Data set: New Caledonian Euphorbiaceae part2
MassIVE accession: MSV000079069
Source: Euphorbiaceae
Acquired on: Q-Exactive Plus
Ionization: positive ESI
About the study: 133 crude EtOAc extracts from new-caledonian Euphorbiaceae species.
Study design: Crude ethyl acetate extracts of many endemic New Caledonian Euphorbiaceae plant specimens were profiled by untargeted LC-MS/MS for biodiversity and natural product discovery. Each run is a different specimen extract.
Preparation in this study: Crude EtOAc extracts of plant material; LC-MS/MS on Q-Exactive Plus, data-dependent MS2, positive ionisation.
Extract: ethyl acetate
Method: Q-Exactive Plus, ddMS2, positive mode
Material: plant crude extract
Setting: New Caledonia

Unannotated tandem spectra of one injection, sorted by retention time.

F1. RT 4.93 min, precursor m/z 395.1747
idx, m/z, height
1, 98.0967, 100
2, 311.1165, 46
3, 182.1538, 19
4, 312.1183, 5
5, 99.0998, 3
6, 96.0810, 3
7, 65.0975, 2

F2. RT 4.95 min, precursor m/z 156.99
idx, m/z, height
1, 115.9642, 100
2, 125.0025, 82
3, 106.9921, 76
4, 74.9380, 27
5, 97.0079, 25
6, 133.9745, 16
7, 78.9975, 14
8, 92.9484, 10

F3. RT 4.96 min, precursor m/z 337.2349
idx, m/z, height
1, 337.2349, 100
2, 75.8770, 5
3, 53.9630, 5
4, 62.9617, 5

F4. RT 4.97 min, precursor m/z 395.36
idx, m/z, height
1, 98.0967, 100
2, 197.2010, 66
3, 311.1169, 45
4, 377.3518, 26
5, 395.3622, 19
6, 182.1538, 15
7, 312.1191, 6
8, 198.1849, 5
9, 198.2040, 4
10, 57.0705, 4

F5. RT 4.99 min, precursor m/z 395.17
idx, m/z, height
1, 98.0967, 100
2, 311.1168, 49
3, 197.2011, 32
4, 182.1537, 18
5, 377.3522, 11
6, 312.1209, 7
7, 57.0705, 4
8, 198.1853, 3

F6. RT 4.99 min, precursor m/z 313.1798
idx, m/z, height
1, 267.1737, 100
2, 197.0958, 62
3, 213.1269, 52
4, 173.0959, 27
5, 95.0859, 23
6, 268.2630, 19
7, 171.0802, 15
8, 211.1115, 14
9, 218.8682, 11
10, 217.0847, 10

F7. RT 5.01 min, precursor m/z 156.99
idx, m/z, height
1, 115.9642, 100
2, 125.0026, 81
3, 106.9922, 78
4, 74.9380, 31
5, 97.0079, 24
6, 133.9746, 16
7, 78.9975, 14
8, 92.9484, 9

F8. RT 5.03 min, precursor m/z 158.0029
idx, m/z, height
1, 125.0026, 100
2, 106.9922, 97
3, 115.9643, 34
4, 97.0080, 29
5, 117.9597, 21
6, 78.9975, 19
7, 128.9508, 16
8, 55.9351, 12
9, 74.9381, 11
10, 135.9454, 8

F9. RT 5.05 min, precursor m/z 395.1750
idx, m/z, height
1, 98.0968, 100
2, 311.1169, 48
3, 182.1539, 18
4, 312.1193, 6
5, 65.0984, 4
6, 395.1743, 3
7, 197.2005, 3

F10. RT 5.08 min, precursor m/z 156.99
idx, m/z, height
1, 115.9643, 100
2, 125.0026, 77
3, 106.9922, 74
4, 74.9381, 31
5, 97.0080, 23
6, 133.9747, 17
7, 78.9976, 14
8, 92.9485, 10
9, 102.0917, 2

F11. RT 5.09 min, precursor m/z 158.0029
idx, m/z, height
1, 125.0025, 100
2, 106.9921, 99
3, 115.9642, 35
4, 97.0079, 31
5, 117.9596, 23
6, 78.9975, 17
7, 128.9507, 15
8, 74.9380, 14
9, 55.9351, 13
10, 135.9453, 8

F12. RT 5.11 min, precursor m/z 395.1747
idx, m/z, height
1, 98.0967, 100
2, 311.1167, 48
3, 182.1539, 15
4, 312.1189, 4
5, 96.0811, 3
6, 57.0705, 3

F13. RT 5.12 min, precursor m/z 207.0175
idx, m/z, height
1, 115.9642, 100
2, 184.9691, 28
3, 133.9745, 19
4, 174.9849, 7
5, 116.9719, 3
6, 184.0008, 3
7, 95.0858, 3

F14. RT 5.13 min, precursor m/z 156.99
idx, m/z, height
1, 115.9642, 100
2, 125.0025, 79
3, 106.9921, 76
4, 74.9380, 32
5, 97.0079, 24
6, 133.9746, 17
7, 78.9975, 14
8, 92.9484, 10
9, 102.0917, 2
10, 113.9640, 2

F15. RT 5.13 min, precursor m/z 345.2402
idx, m/z, height
1, 345.2395, 100
2, 64.4965, 21
3, 226.2168, 8
4, 64.4935, 3
5, 171.5818, 2
6, 85.5587, 2
7, 174.5284, 2
8, 80.1470, 2
9, 305.9543, 2

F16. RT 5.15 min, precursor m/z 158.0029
idx, m/z, height
1, 125.0025, 100
2, 106.9921, 94
3, 115.9641, 36
4, 97.0079, 30
5, 117.9595, 25
6, 78.9974, 17
7, 128.9507, 15
8, 74.9380, 13
9, 55.9350, 13
10, 76.9334, 7

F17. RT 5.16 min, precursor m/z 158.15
idx, m/z, height
1, 125.0025, 100
2, 106.9921, 96
3, 97.0079, 31
4, 117.9596, 27
5, 78.9975, 18
6, 128.9507, 17
7, 55.9351, 13
8, 158.1538, 10
9, 76.9334, 9
10, 135.9452, 8

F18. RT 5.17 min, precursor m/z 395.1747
idx, m/z, height
1, 98.0967, 100
2, 311.1166, 55
3, 182.1537, 17
4, 312.1191, 6
5, 64.9309, 5
6, 99.0999, 3
7, 96.0811, 3
8, 57.0704, 3

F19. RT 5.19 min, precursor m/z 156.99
idx, m/z, height
1, 115.9642, 100
2, 125.0025, 66
3, 106.9921, 58
4, 74.9380, 29
5, 97.0079, 19
6, 133.9745, 17
7, 78.9974, 11
8, 92.9484, 10

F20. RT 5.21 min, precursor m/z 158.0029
idx, m/z, height
1, 125.0025, 100
2, 106.9921, 99
3, 115.9642, 36
4, 97.0079, 31
5, 117.9596, 24
6, 78.9975, 19
7, 128.9507, 15
8, 74.9380, 13
9, 55.9351, 11
10, 76.9334, 9

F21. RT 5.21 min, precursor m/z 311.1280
idx, m/z, height
1, 296.1036, 100
2, 311.1273, 93
3, 281.0804, 49
4, 98.0966, 25
5, 278.0927, 17
6, 297.1077, 13
7, 209.1172, 4
8, 282.0849, 3

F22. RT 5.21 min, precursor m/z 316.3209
idx, m/z, height
1, 316.3203, 100
2, 106.0864, 63
3, 88.0761, 24
4, 57.0705, 13
5, 71.0860, 10
6, 70.0656, 10
7, 85.1014, 7
8, 65.8876, 2
9, 65.8845, 1

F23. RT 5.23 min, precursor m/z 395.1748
idx, m/z, height
1, 98.0967, 100
2, 311.1167, 46
3, 182.1539, 15
4, 312.1188, 6
5, 99.1000, 4
6, 57.0705, 3

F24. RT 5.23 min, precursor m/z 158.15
idx, m/z, height
1, 125.0025, 100
2, 106.9921, 94
3, 97.0079, 30
4, 117.9596, 29
5, 78.9975, 17
6, 128.9507, 16
7, 55.9351, 12
8, 158.1537, 11
9, 76.9334, 9
10, 135.9453, 8

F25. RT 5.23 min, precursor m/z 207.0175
idx, m/z, height
1, 115.9642, 100
2, 184.9691, 23
3, 133.9746, 21
4, 174.9844, 5
5, 184.0013, 4
6, 116.9718, 3

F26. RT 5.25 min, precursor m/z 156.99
idx, m/z, height
1, 115.9642, 100
2, 125.0025, 67
3, 106.9921, 62
4, 74.9380, 30
5, 97.0079, 21
6, 133.9746, 18
7, 78.9975, 11
8, 92.9484, 10
9, 102.0916, 2

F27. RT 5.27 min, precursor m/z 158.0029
idx, m/z, height
1, 125.0025, 100
2, 106.9922, 94
3, 115.9642, 39
4, 97.0079, 31
5, 117.9596, 27
6, 78.9975, 17
7, 74.9380, 14
8, 128.9507, 13
9, 55.9351, 9
10, 76.9335, 8

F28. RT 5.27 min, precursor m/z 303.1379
idx, m/z, height
1, 303.1373, 100
2, 195.0804, 12
3, 225.0904, 7
4, 271.1112, 4
5, 288.1139, 3
6, 260.1187, 1
7, 220.9052, 1
8, 202.8961, 1
9, 65.8872, 1
10, 245.0963, 1

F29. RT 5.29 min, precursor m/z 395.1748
idx, m/z, height
1, 98.0967, 100
2, 311.1167, 53
3, 182.1535, 15
4, 312.1188, 5
5, 99.1000, 4
6, 395.1741, 3

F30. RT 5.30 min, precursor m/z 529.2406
idx, m/z, height
1, 385.1254, 100
2, 529.2401, 55
3, 341.1350, 21
4, 386.1296, 15
5, 65.9498, 6

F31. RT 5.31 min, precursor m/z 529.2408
idx, m/z, height
1, 385.1253, 100
2, 529.2405, 53
3, 386.1283, 36
4, 341.1364, 21
5, 65.8911, 4
6, 404.1395, 3
7, 57.0704, 2
8, 269.1143, 2
9, 342.1412, 2

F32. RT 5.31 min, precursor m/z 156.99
idx, m/z, height
1, 115.9643, 100
2, 125.0026, 59
3, 106.9922, 58
4, 74.9381, 30
5, 97.0080, 19
6, 133.9747, 16
7, 78.9975, 10
8, 92.9485, 9
9, 63.9010, 2

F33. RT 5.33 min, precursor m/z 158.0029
idx, m/z, height
1, 125.0026, 100
2, 106.9922, 95
3, 115.9643, 42
4, 97.0080, 30
5, 117.9597, 27
6, 78.9975, 17
7, 74.9381, 15
8, 128.9509, 13
9, 55.9351, 10
10, 76.9335, 9

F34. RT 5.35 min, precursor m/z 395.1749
idx, m/z, height
1, 98.0967, 100
2, 311.1169, 51
3, 182.1538, 16
4, 312.1201, 4
5, 99.1002, 4
6, 57.0706, 3
7, 96.0810, 3
8, 355.2138, 3

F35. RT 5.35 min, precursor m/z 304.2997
idx, m/z, height
1, 91.0546, 100
2, 304.2996, 74
3, 212.2369, 58
4, 58.0658, 37
5, 202.8957, 7
6, 220.9063, 7
7, 226.8937, 2
8, 213.2416, 2

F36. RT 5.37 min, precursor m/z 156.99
idx, m/z, height
1, 115.9642, 100
2, 125.0026, 59
3, 106.9922, 56
4, 74.9380, 29
5, 97.0079, 17
6, 133.9746, 16
7, 78.9975, 11
8, 92.9485, 10

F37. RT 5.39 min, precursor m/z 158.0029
idx, m/z, height
1, 125.0026, 100
2, 106.9922, 94
3, 115.9643, 45
4, 97.0079, 32
5, 117.9596, 30
6, 78.9975, 19
7, 74.9380, 16
8, 128.9508, 12
9, 55.9351, 10
10, 76.9335, 9

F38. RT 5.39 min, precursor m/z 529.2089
idx, m/z, height
1, 238.1223, 100
2, 292.0937, 73
3, 117.0701, 23
4, 105.0337, 22
5, 122.0598, 14
6, 239.1265, 7
7, 142.0623, 5
8, 260.1041, 5
9, 293.0972, 5
10, 79.0550, 3

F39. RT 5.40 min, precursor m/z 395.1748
idx, m/z, height
1, 98.0968, 100
2, 311.1169, 51
3, 182.1538, 15
4, 312.1201, 5
5, 99.1001, 3
6, 96.0811, 3
7, 229.1955, 3
8, 57.0705, 3
9, 329.1988, 2

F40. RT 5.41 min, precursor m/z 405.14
idx, m/z, height
1, 115.9643, 100
2, 133.9746, 19
3, 145.0156, 14
4, 155.0366, 10
5, 213.9309, 9
6, 155.9950, 8
7, 128.0006, 7
8, 113.9638, 7
9, 143.0004, 6
10, 140.0002, 5

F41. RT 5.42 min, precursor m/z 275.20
idx, m/z, height
1, 275.2002, 100
2, 133.1011, 96
3, 147.1167, 79
4, 105.0702, 71
5, 119.0857, 67
6, 91.0546, 44
7, 145.1012, 34
8, 95.0859, 32
9, 81.0704, 31
10, 131.0853, 29

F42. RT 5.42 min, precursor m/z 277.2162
idx, m/z, height
1, 93.0702, 100
2, 135.1167, 73
3, 121.1012, 67
4, 107.0857, 65
5, 79.0547, 60
6, 81.0703, 38
7, 95.0859, 36
8, 67.0548, 33
9, 149.1323, 32
10, 69.0705, 21

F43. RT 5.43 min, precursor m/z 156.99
idx, m/z, height
1, 115.9643, 100
2, 125.0026, 54
3, 106.9922, 51
4, 74.9381, 30
5, 133.9747, 16
6, 97.0080, 15
7, 92.9485, 9
8, 78.9975, 9

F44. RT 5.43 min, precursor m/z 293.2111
idx, m/z, height
1, 293.2107, 100
2, 107.0858, 81
3, 95.0861, 60
4, 81.0704, 58
5, 93.0702, 46
6, 119.0856, 41
7, 97.1016, 40
8, 67.0549, 39
9, 105.0702, 39
10, 79.0547, 39

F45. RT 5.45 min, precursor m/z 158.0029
idx, m/z, height
1, 125.0026, 100
2, 106.9922, 92
3, 115.9643, 44
4, 117.9597, 30
5, 97.0079, 30
6, 78.9975, 17
7, 74.9381, 16
8, 128.9508, 12
9, 55.9351, 10
10, 76.9335, 9

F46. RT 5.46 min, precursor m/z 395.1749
idx, m/z, height
1, 98.0968, 100
2, 311.1169, 53
3, 182.1541, 16
4, 312.1191, 4
5, 99.1000, 3
6, 57.0705, 3
7, 96.0811, 3
8, 294.0907, 3

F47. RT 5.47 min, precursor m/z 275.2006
idx, m/z, height
1, 133.1012, 100
2, 105.0702, 94
3, 275.2002, 93
4, 119.0857, 85
5, 147.1168, 80
6, 81.0704, 53
7, 91.0546, 53
8, 95.0859, 34
9, 93.0704, 33
10, 131.0857, 31

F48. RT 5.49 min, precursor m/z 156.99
idx, m/z, height
1, 115.9642, 100
2, 125.0025, 54
3, 106.9921, 51
4, 74.9380, 31
5, 133.9746, 17
6, 97.0079, 16
7, 92.9484, 9
8, 78.9975, 9

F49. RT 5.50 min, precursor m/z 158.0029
idx, m/z, height
1, 125.0026, 100
2, 106.9922, 95
3, 115.9642, 53
4, 117.9596, 36
5, 97.0079, 29
6, 74.9380, 19
7, 78.9975, 18
8, 128.9507, 12
9, 76.9335, 11
10, 55.9351, 9

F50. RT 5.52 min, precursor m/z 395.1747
idx, m/z, height
1, 98.0968, 100
2, 311.1170, 51
3, 182.1538, 17
4, 312.1185, 5
5, 99.1000, 4
6, 96.0810, 3
7, 57.0704, 2

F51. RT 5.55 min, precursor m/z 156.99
idx, m/z, height
1, 115.9642, 100
2, 125.0025, 46
3, 106.9922, 42
4, 74.9380, 30
5, 133.9745, 16
6, 97.0079, 14
7, 92.9484, 9
8, 78.9975, 8

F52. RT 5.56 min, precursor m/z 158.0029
idx, m/z, height
1, 125.0025, 100
2, 106.9921, 94
3, 115.9642, 50
4, 117.9596, 36
5, 97.0079, 31
6, 74.9380, 19
7, 78.9975, 18
8, 76.9334, 11
9, 128.9507, 11
10, 55.9351, 9

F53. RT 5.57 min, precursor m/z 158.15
idx, m/z, height
1, 125.0025, 100
2, 106.9921, 94
3, 117.9596, 42
4, 97.0079, 32
5, 78.9975, 18
6, 76.9334, 13
7, 128.9507, 13
8, 158.1537, 13
9, 55.9351, 10
10, 135.9700, 7

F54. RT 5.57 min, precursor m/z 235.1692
idx, m/z, height
1, 235.1689, 100
2, 179.1063, 44
3, 57.0705, 31
4, 180.1100, 4
5, 81.0701, 2
6, 219.1371, 2
7, 95.0857, 1
8, 212.9640, 1
9, 189.1632, 1
10, 121.1010, 1

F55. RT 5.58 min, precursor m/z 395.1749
idx, m/z, height
1, 98.0967, 100
2, 311.1168, 48
3, 182.1537, 19
4, 99.1000, 4
5, 312.1180, 4
6, 57.0704, 3

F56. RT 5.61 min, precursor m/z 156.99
idx, m/z, height
1, 115.9642, 100
2, 125.0025, 46
3, 106.9922, 45
4, 74.9380, 31
5, 133.9746, 17
6, 97.0079, 13
7, 92.9484, 9
8, 78.9975, 8

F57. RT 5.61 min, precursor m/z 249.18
idx, m/z, height
1, 193.1222, 100
2, 57.0706, 32
3, 137.0597, 17
4, 194.1255, 12
5, 226.9280, 8
6, 203.8819, 6
7, 65.8877, 2

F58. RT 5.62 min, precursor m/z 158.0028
idx, m/z, height
1, 125.0026, 100
2, 106.9922, 94
3, 115.9643, 58
4, 117.9596, 40
5, 97.0079, 30
6, 74.9381, 21
7, 78.9975, 17
8, 76.9335, 12
9, 128.9508, 11
10, 133.9746, 10

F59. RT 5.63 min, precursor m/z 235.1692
idx, m/z, height
1, 235.1690, 100
2, 179.1065, 46
3, 57.0706, 30
4, 175.1480, 4
5, 180.1096, 3
6, 219.1386, 2
7, 213.0787, 2
8, 119.0855, 2
9, 95.0859, 2
10, 123.0440, 2

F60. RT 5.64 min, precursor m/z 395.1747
idx, m/z, height
1, 98.0967, 100
2, 311.1169, 55
3, 182.1538, 14
4, 312.1194, 5
5, 99.1000, 4
6, 57.0705, 4
7, 95.0859, 3
8, 96.0812, 3
9, 147.1168, 3
10, 294.0896, 2

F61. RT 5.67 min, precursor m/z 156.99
idx, m/z, height
1, 115.9642, 100
2, 125.0025, 38
3, 106.9921, 37
4, 74.9380, 29
5, 133.9745, 16
6, 97.0079, 11
7, 92.9484, 9
8, 78.9975, 7

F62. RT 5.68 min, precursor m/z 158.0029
idx, m/z, height
1, 125.0026, 100
2, 106.9922, 95
3, 115.9642, 62
4, 117.9596, 43
5, 97.0079, 29
6, 74.9380, 20
7, 78.9975, 19
8, 76.9335, 13
9, 128.9507, 11
10, 133.9746, 10

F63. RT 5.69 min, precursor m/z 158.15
idx, m/z, height
1, 125.0026, 100
2, 106.9922, 95
3, 117.9596, 53
4, 97.0079, 31
5, 78.9975, 17
6, 76.9335, 15
7, 158.1538, 15
8, 128.9507, 12
9, 55.9351, 10
10, 135.9699, 10

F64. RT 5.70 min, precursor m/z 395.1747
idx, m/z, height
1, 98.0967, 100
2, 311.1169, 49
3, 182.1539, 16
4, 312.1202, 6
5, 57.0704, 3
6, 99.0999, 3
7, 395.1724, 3
8, 294.0907, 2

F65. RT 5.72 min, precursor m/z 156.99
idx, m/z, height
1, 115.9643, 100
2, 125.0026, 40
3, 106.9922, 38
4, 74.9381, 30
5, 133.9747, 17
6, 97.0080, 12
7, 92.9485, 10
8, 78.9975, 7

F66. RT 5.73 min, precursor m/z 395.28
idx, m/z, height
1, 98.0968, 100
2, 311.1169, 52
3, 182.1538, 16
4, 312.1202, 6
5, 99.1002, 4
6, 395.2753, 4
7, 57.0705, 3
8, 96.0810, 3
9, 294.0905, 2

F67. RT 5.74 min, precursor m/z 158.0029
idx, m/z, height
1, 125.0026, 100
2, 106.9922, 97
3, 115.9642, 69
4, 117.9596, 47
5, 97.0079, 31
6, 74.9380, 26
7, 78.9975, 18
8, 76.9335, 15
9, 128.9507, 11
10, 133.9746, 10

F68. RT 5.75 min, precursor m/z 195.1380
idx, m/z, height
1, 81.0704, 100
2, 81.0340, 76
3, 93.0703, 73
4, 135.1168, 62
5, 67.0548, 58
6, 95.0859, 49
7, 133.1012, 44
8, 79.0547, 37
9, 91.0546, 34
10, 159.1167, 34

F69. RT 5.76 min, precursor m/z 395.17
idx, m/z, height
1, 98.0968, 100
2, 311.1169, 51
3, 182.1540, 17
4, 312.1203, 4
5, 96.0811, 3
6, 99.1000, 3
7, 395.1743, 3
8, 335.2069, 3
9, 57.0706, 2
10, 322.3095, 2

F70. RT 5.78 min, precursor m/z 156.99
idx, m/z, height
1, 115.9642, 100
2, 125.0026, 34
3, 106.9922, 32
4, 74.9381, 32
5, 133.9746, 16
6, 97.0080, 10
7, 92.9485, 10
8, 78.9975, 6

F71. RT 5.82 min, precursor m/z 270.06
idx, m/z, height
1, 247.0475, 100
2, 158.9949, 89
3, 116.9846, 83
4, 174.9901, 48
5, 173.0107, 42
6, 131.0002, 39
7, 265.0570, 27
8, 161.0107, 25
9, 143.0001, 25
10, 189.0055, 24

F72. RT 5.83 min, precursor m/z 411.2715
idx, m/z, height
1, 169.0470, 100
2, 156.0392, 83
3, 97.0264, 69
4, 96.0186, 48
5, 113.0211, 31
6, 281.1356, 29
7, 333.1733, 22
8, 351.1832, 17
9, 183.0632, 11
10, 211.0938, 11

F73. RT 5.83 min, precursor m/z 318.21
idx, m/z, height
1, 318.2107, 100
2, 69.0704, 28
3, 55.0851, 26
4, 115.1180, 24

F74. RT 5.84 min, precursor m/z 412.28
idx, m/z, height
1, 169.0470, 100
2, 156.0392, 80
3, 97.0264, 73
4, 96.0185, 48
5, 113.0211, 37
6, 281.1358, 16
7, 183.0626, 14
8, 139.0365, 13
9, 170.0507, 9
10, 211.0942, 9

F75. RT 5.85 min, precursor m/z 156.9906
idx, m/z, height
1, 115.9643, 100
2, 74.9381, 30
3, 125.0026, 29
4, 106.9922, 26
5, 133.9746, 16
6, 97.0080, 9
7, 92.9485, 8
8, 78.9975, 5

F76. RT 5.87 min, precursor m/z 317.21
idx, m/z, height
1, 317.2074, 100
2, 262.1438, 26
3, 69.0340, 20
4, 111.0442, 19
5, 116.0061, 17
6, 123.9919, 16
7, 134.1399, 15
8, 85.0312, 14

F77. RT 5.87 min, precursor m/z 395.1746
idx, m/z, height
1, 98.0967, 100
2, 311.1167, 52
3, 182.1538, 15
4, 312.1200, 4
5, 395.1738, 3
6, 99.0999, 3
7, 335.2062, 3
8, 57.0704, 3
9, 322.3091, 2
10, 294.0898, 2

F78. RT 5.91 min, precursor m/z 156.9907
idx, m/z, height
1, 115.9643, 100
2, 74.9381, 30
3, 125.0026, 26
4, 106.9922, 24
5, 133.9747, 16
6, 92.9485, 10
7, 97.0080, 7
8, 78.9976, 4
9, 142.0777, 2

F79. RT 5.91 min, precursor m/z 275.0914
idx, m/z, height
1, 139.0389, 100
2, 145.1011, 77
3, 173.0961, 69
4, 107.0494, 68
5, 201.0908, 56
6, 79.0547, 51
7, 109.0651, 49
8, 95.0495, 44
9, 111.0443, 40
10, 155.0854, 37

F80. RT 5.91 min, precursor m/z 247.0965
idx, m/z, height
1, 173.0961, 100
2, 145.1012, 93
3, 201.0911, 92
4, 247.0963, 62
5, 159.0806, 54
6, 183.0803, 34
7, 155.0852, 31
8, 229.0859, 31
9, 107.0495, 31
10, 131.0859, 28

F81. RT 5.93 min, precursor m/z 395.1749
idx, m/z, height
1, 98.0968, 100
2, 311.1170, 57
3, 182.1539, 19
4, 312.1194, 5
5, 99.1001, 3
6, 322.3099, 3
7, 57.0705, 3
8, 294.0898, 3
9, 96.0811, 2
10, 395.1729, 2

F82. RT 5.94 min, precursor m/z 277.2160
idx, m/z, height
1, 93.0703, 100
2, 81.0703, 77
3, 67.0548, 75
4, 81.0340, 65
5, 107.0858, 63
6, 69.0705, 62
7, 79.0547, 62
8, 95.0495, 60
9, 277.2157, 46
10, 95.0859, 41

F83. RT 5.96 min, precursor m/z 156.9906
idx, m/z, height
1, 115.9642, 100
2, 74.9380, 30
3, 125.0025, 28
4, 106.9921, 26
5, 133.9745, 17
6, 92.9484, 10
7, 97.0079, 8
8, 78.9975, 4

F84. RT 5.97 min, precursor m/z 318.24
idx, m/z, height
1, 318.2404, 100
2, 57.0705, 36
3, 91.0543, 9
4, 179.9429, 6

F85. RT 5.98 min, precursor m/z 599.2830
idx, m/z, height
1, 385.1255, 100
2, 599.2811, 86
3, 63.9417, 63
4, 341.1349, 21
5, 237.1462, 16
6, 63.9381, 10
7, 76.0863, 4

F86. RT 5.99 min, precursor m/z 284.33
idx, m/z, height
1, 284.3308, 100
2, 233.8997, 11
3, 60.0814, 5
4, 116.9720, 5
5, 238.8786, 5
6, 261.8947, 2
7, 210.8838, 2
8, 57.0705, 2
9, 220.8678, 1
10, 215.8893, 1

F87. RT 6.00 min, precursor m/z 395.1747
idx, m/z, height
1, 98.0968, 100
2, 311.1168, 49
3, 182.1538, 17
4, 312.1184, 4
5, 99.1001, 4
6, 96.0810, 3
7, 395.1743, 3
8, 57.0706, 2
9, 294.0911, 2
10, 322.3092, 2

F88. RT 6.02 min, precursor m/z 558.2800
idx, m/z, height
1, 385.1255, 100
2, 386.1288, 46
3, 558.2754, 35
4, 341.1359, 20
5, 342.1397, 8
6, 387.1333, 4
7, 323.1251, 3
8, 403.1351, 3
9, 357.1312, 2

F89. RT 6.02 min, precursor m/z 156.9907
idx, m/z, height
1, 115.9643, 100
2, 74.9381, 31
3, 125.0027, 27
4, 106.9923, 23
5, 133.9747, 17
6, 92.9485, 10
7, 142.0778, 9
8, 97.0080, 8
9, 78.9976, 4
10, 129.0701, 3

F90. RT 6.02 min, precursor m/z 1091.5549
idx, m/z, height
1, 557.2722, 100
2, 385.1257, 50
3, 558.2752, 15
4, 341.1359, 13
5, 386.1293, 4

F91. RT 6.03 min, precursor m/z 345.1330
idx, m/z, height
1, 175.0754, 100
2, 253.1222, 92
3, 147.0805, 90
4, 185.0596, 74
5, 173.0598, 74
6, 159.0806, 63
7, 225.1271, 59
8, 203.0702, 59
9, 185.0960, 59
10, 121.0650, 56

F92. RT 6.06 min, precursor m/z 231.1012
idx, m/z, height
1, 147.0806, 100
2, 185.0962, 88
3, 231.1016, 67
4, 157.1013, 57
5, 213.0912, 39
6, 161.0962, 32
7, 171.0805, 31
8, 142.0780, 27
9, 175.1120, 23
10, 203.1069, 21

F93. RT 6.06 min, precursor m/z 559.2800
idx, m/z, height
1, 386.1292, 100
2, 385.1261, 48
3, 559.2804, 32
4, 387.1321, 27
5, 342.1393, 19
6, 341.1354, 12
7, 65.8895, 2
8, 65.8859, 2

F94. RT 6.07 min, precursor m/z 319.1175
idx, m/z, height
1, 177.0546, 100
2, 217.0495, 96
3, 171.0440, 59
4, 227.1066, 51
5, 97.0652, 47
6, 209.0959, 38
7, 125.0599, 37
8, 133.0647, 30
9, 255.1013, 30
10, 159.0440, 28

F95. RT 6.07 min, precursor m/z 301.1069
idx, m/z, height
1, 255.1015, 100
2, 177.0546, 87
3, 97.0652, 81
4, 149.0598, 75
5, 227.1067, 63
6, 121.0650, 63
7, 237.0909, 62
8, 69.0341, 58
9, 209.0961, 57
10, 199.0754, 44

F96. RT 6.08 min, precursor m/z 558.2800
idx, m/z, height
1, 385.1255, 100
2, 558.2744, 52
3, 386.1286, 46
4, 341.1354, 27
5, 63.8882, 19
6, 63.8840, 14
7, 63.8909, 10
8, 342.1387, 9
9, 387.1324, 6
10, 403.1344, 3

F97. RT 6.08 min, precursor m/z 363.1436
idx, m/z, height
1, 163.0755, 100
2, 97.0653, 95
3, 149.0962, 87
4, 177.0911, 77
5, 205.0862, 70
6, 107.0860, 58
7, 95.0496, 53
8, 109.0651, 51
9, 147.0806, 51
10, 253.1223, 51

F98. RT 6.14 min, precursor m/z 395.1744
idx, m/z, height
1, 98.0968, 100
2, 311.1168, 50
3, 182.1538, 16
4, 312.1204, 5
5, 99.1002, 4
6, 96.0814, 4
7, 395.1753, 3
8, 57.0704, 2

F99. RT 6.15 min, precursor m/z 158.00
idx, m/z, height
1, 115.9643, 100
2, 125.0026, 91
3, 106.9922, 82
4, 117.9597, 71
5, 74.9381, 39
6, 97.0080, 27
7, 76.9335, 22
8, 133.9747, 17
9, 78.9975, 17
10, 135.9701, 13

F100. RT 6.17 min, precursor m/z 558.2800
idx, m/z, height
1, 385.1256, 100
2, 386.1289, 38
3, 558.2751, 32
4, 341.1358, 7
5, 387.1301, 5
6, 65.8953, 2
